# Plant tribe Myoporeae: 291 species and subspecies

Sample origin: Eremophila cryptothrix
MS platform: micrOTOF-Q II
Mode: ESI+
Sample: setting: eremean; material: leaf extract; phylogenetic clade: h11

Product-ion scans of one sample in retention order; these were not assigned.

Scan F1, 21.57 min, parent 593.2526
533.252	100
591.424	26

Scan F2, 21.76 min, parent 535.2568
447.225	100

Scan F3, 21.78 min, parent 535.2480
507.245	100

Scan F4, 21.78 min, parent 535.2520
535.267	100

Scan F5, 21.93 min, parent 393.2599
376.259	100
377.267	34

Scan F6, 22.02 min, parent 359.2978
67.053	14
69.072	13
71.084	76
81.069	35
83.087	26
85.100	79
95.084	100
97.100	28
99.116	15
109.103	29
111.119	14
123.115	27
267.263	25
341.294	16

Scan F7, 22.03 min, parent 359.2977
67.055	17
69.068	32
71.085	100
81.069	48
83.085	29
85.100	95
95.085	85
97.101	37
109.100	61
111.117	15
123.117	23
137.131	15
267.263	36
341.302	28

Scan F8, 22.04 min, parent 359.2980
67.053	20
69.070	18
71.084	100
81.069	48
83.084	31
85.102	71
95.084	80
97.102	22
99.116	14
109.101	32
123.116	25
137.132	15
267.271	21
341.308	16

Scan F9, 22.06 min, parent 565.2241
119.083	84
123.114	74
191.128	78
223.137	67
331.200	60
503.256	91
503.351	58
504.246	64
506.206	60
507.264	58
521.245	100
522.259	62

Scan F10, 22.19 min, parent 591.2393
160.114	26
175.140	29
259.209	100
260.198	35
313.280	44
314.257	28
315.313	26
571.441	32

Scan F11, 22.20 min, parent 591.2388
72.980	100
123.112	22
259.212	34
313.270	40
333.248	29
531.219	27
559.278	26

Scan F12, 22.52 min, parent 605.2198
502.233	100
503.291	44
578.274	42
